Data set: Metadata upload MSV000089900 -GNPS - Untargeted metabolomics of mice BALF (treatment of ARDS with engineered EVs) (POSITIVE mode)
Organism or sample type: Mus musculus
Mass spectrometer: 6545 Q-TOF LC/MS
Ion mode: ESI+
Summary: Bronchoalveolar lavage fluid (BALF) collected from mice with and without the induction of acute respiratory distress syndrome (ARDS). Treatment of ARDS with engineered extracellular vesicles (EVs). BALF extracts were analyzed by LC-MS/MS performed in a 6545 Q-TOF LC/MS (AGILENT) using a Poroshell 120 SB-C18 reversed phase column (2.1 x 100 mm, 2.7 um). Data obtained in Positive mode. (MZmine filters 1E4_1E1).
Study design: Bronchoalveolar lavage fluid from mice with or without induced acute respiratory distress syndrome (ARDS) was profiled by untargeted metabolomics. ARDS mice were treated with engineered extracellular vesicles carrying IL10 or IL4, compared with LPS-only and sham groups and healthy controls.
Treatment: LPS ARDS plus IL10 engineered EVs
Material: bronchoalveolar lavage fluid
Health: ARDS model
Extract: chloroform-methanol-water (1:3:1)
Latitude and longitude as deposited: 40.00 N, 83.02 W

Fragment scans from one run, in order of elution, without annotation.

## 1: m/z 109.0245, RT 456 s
76.928 419
79.013 319
84.960 82
100.947 134
101.011 36
107.008 28
109.025 999

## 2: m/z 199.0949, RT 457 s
84.961 147
120.954 611
121.063 421
122.967 156
133.063 236
134.941 72
137.079 221
138.967 203
145.050 157
150.968 349
151.060 77
162.935 129
166.958 888
180.868 284
180.920 213
180.973 268
181.068 222
185.001 171
199.094 999

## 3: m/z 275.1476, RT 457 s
84.959 62
111.080 105
136.933 47
137.062 49
141.050 55
143.001 29
149.058 47
165.056 65
172.932 52
178.899 45
180.983 53
182.962 27
183.033 82
186.898 72
196.941 63
201.071 36
204.900 75
206.921 66
214.916 67
217.107 308
224.902 92
243.048 138
243.084 57
243.121 583
256.966 29
272.118 34
275.148 999

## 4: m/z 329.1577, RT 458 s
66.008 96
81.031 161
83.011 274
84.958 344
121.059 51
123.041 227
137.054 79
157.082 107
181.086 164
183.065 630
195.101 171
197.081 553
223.027 177
225.077 49
227.230 45
234.235 322
239.083 56
241.033 164
241.103 175
247.890 126
255.121 350
267.121 225
269.071 170
279.017 155
296.920 88
297.131 70
311.057 124
329.158 999

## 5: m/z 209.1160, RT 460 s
55.054 384
70.981 267
80.966 146
84.960 270
93.030 726
121.002 340
135.901 226
144.962 199
158.978 483
160.996 340
163.019 274
164.973 188
166.942 51
172.959 131
176.957 259
209.114 999

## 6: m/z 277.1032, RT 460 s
115.007 469
116.072 386
144.982 190
157.048 231
162.939 720
164.874 289
173.051 290
178.961 168
182.865 421
186.989 494
189.089 263
208.919 361
212.933 253
215.948 469
226.901 631
226.970 244
229.072 135
230.876 258
231.089 482
238.995 335
241.001 149
241.940 253
244.867 206
244.912 317
245.063 352
245.891 278
258.916 337
277.105 999

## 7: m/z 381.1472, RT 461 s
72.079 198
106.074 201
123.039 350
143.030 302
145.017 313
195.097 247
215.057 576
215.092 388
215.132 163
223.053 201
229.101 517
253.104 189
257.150 285
259.116 218
262.134 181
277.037 180
291.119 391
301.111 280
316.998 306
321.128 208
323.145 206
335.140 999
336.204 178
344.865 298
361.126 207
362.826 231
363.143 227
381.151 905

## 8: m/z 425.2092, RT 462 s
155.066 42
317.153 41
349.182 85
377.179 999
379.192 107
392.201 54
393.200 284
407.192 397

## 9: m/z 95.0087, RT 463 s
64.996 60
76.998 444
92.992 432
95.007 999

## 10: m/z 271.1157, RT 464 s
123.079 488
145.100 358
167.070 193
178.908 295
179.070 456
197.081 495
197.103 117
203.034 415
206.891 999
235.098 192
235.174 56
238.987 258
253.191 203
266.251 249
271.114 346

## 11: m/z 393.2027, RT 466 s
67.014 25
86.099 22
87.009 27
97.024 42
111.038 38
126.029 46
141.052 34
157.084 56
183.062 66
184.069 38
185.047 23
199.056 41
245.100 23
255.123 22
291.158 45
293.041 26
301.126 23
305.095 27
330.025 42
339.155 38
342.893 26
347.166 97
356.229 35
361.187 136
362.700 45
375.128 54
375.164 116
393.208 999

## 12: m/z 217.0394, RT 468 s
84.959 241
89.957 40
128.083 28
159.028 62
184.940 158
184.974 58
185.013 153
198.890 18
198.935 50
198.984 99
199.024 79
200.921 68
202.980 50
208.065 96
217.041 999

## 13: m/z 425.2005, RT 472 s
68.992 165
128.022 317
184.105 129
189.042 214
216.076 149
229.102 182
231.086 122
239.100 199
243.101 239
243.125 151
245.101 351
246.088 312
252.837 140
257.143 228
259.090 180
261.128 109
265.074 122
273.137 158
274.129 155
277.093 232
289.124 649
317.133 147
321.155 106
351.169 172
352.789 231
364.024 108
375.166 213
407.190 999

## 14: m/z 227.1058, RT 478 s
68.981 46
70.978 33
84.960 89
96.998 66
100.991 32
143.061 73
145.014 80
148.954 78
148.977 16
152.061 86
158.015 15
161.064 307
176.960 85
178.964 27
183.080 272
187.027 46
189.045 42
192.975 31
194.954 20
205.095 293
205.228 20
215.061 69
227.106 999

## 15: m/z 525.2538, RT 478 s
93.069 12
99.041 10
133.064 53
145.063 22
194.127 13
206.119 53
223.092 10
291.169 12
297.196 38
301.182 17
381.187 10
390.197 29
427.127 11
429.354 19
444.424 21
463.235 229
464.235 26
469.034 20
479.202 106
494.225 12
507.237 73
525.253 999

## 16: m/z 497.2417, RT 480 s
101.061 129
142.091 125
273.094 71
277.101 89
289.149 57
305.157 84
321.122 56
335.147 42
361.164 49
365.148 999
375.967 56
377.182 42
388.826 89
405.173 49
411.898 68
421.214 57
433.202 188
435.213 88
437.234 55
451.186 253
453.209 49
465.232 398
479.199 136
479.237 139

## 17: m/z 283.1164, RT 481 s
84.957 712
110.069 209
111.004 745
121.063 239
158.886 83
187.940 115
193.019 298
193.056 412
200.934 366
201.889 321
204.909 168
204.983 842
206.920 291
209.079 714
214.919 464
214.945 999
215.015 51
219.135 534
228.929 614
232.955 234
237.040 374
237.056 109
247.098 289
247.911 226
251.124 280
265.102 450

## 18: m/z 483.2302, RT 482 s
99.077 43
112.028 46
217.094 53
225.124 49
274.836 56
275.049 40
275.102 61
275.126 60
331.157 96
333.144 113
345.184 51
359.156 64
393.191 71
396.835 47
405.175 136
408.973 72
421.202 482
422.221 47
437.227 293
439.247 48
449.173 69
451.200 96
465.213 999
466.062 41

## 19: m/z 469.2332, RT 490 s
151.048 95
155.065 50
171.063 72
199.096 72
201.072 43
207.078 44
230.110 57
261.087 72
271.109 84
329.783 75
332.173 70
351.144 72
363.141 88
363.695 64
377.179 152
379.189 109
393.213 40
405.201 58
407.187 61
419.183 51
421.204 999
421.899 53
423.225 204
435.215 154
436.223 133
437.227 412
451.217 645
452.219 112

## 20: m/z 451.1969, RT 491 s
71.048 75
126.063 49
149.095 129
189.043 141
233.068 147
244.081 154
271.156 46
277.099 222
321.122 198
347.145 80
361.141 167
365.148 999
366.146 44
375.163 335
387.165 68
393.168 67
405.144 62
405.167 121
419.190 770
433.166 49
435.230 57

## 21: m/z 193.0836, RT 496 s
76.928 137
78.985 136
84.960 999
88.978 118
97.061 103
100.932 41
100.969 56
103.016 52
112.989 57
114.959 94
116.962 182
116.992 123
120.998 43
121.063 66
128.917 124
128.998 106
131.008 309
133.026 144
134.941 202
141.897 116
146.971 111
148.947 45
157.974 130
160.067 105
161.010 109
174.879 47
178.143 85
178.155 42

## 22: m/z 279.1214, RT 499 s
71.045 55
84.959 181
120.079 49
136.934 13
145.017 96
170.929 104
171.057 33
175.002 27
176.066 73
176.888 27
214.918 142
216.942 121
233.117 102
242.940 34
242.984 7
279.120 999

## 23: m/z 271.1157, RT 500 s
58.064 267
125.021 999
125.065 41
156.002 44
160.940 621
177.102 470
190.097 626
195.067 110
196.916 639
197.079 387
206.886 336
210.859 739
216.889 92
217.114 107
220.879 296
220.957 268
225.113 876
225.144 209
234.941 632
239.060 241
252.906 345
252.940 282
271.119 341

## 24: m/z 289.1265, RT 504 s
167.069 9
174.075 19
181.105 31
217.105 186
236.902 25
238.064 32
261.093 75
289.127 999

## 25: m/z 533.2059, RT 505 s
151.074 45
259.084 47
274.157 53
277.096 120
321.125 59
453.203 113
497.228 999
497.537 49
498.221 47

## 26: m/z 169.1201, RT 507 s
60.938 492
68.049 243
77.037 163
79.055 241
90.949 89
92.961 55
103.013 90
104.929 137
106.998 96
108.972 272
111.010 102
118.920 999
119.010 47
123.001 42
133.026 312
136.930 828
137.019 87
139.007 143
159.945 95
169.119 310

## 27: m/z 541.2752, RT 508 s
57.035 208
79.054 328
81.031 134
81.069 264
85.029 163
97.064 461
108.080 156
111.080 224
126.025 143
131.084 141
185.077 244
193.102 148
201.147 196
295.110 248
339.157 307
353.709 276
409.174 999
465.229 371
477.252 267
481.156 133
489.699 188
495.210 720
500.434 177
505.212 147
509.257 607
511.314 166
523.260 511
534.770 146

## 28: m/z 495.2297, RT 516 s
55.051 43
177.098 52
189.045 42
223.097 48
227.089 48
229.104 108
233.071 103
259.087 80
275.084 76
277.089 52
277.956 50
303.113 72
317.116 77
321.117 43
361.651 43
365.148 210
373.193 45
405.207 53
409.177 999
410.175 87
419.187 204
425.020 40
447.178 66
463.215 358
469.288 60

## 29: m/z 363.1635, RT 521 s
84.960 50
88.108 153
122.058 34
173.074 106
186.988 56
191.034 25
203.941 39
231.276 29
247.092 84
250.088 92
257.073 75
266.920 75
268.965 25
273.122 56
282.879 31
286.979 32
287.079 34
287.134 29
303.130 34
306.961 25
315.133 26
316.869 97
331.140 42
331.169 131
333.115 57
333.154 447
361.149 433
363.164 999

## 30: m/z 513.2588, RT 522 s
105.068 151
111.040 102
172.050 128
185.073 185
187.052 144
199.087 109
214.118 102
243.146 186
245.097 346
246.089 167
247.118 93
257.133 138
279.177 231
289.127 156
301.156 130
303.198 133
317.156 97
331.220 129
333.151 264
351.211 104
421.201 111
439.224 210
463.211 212
465.230 103
481.185 95
486.269 165
495.243 999
496.251 147
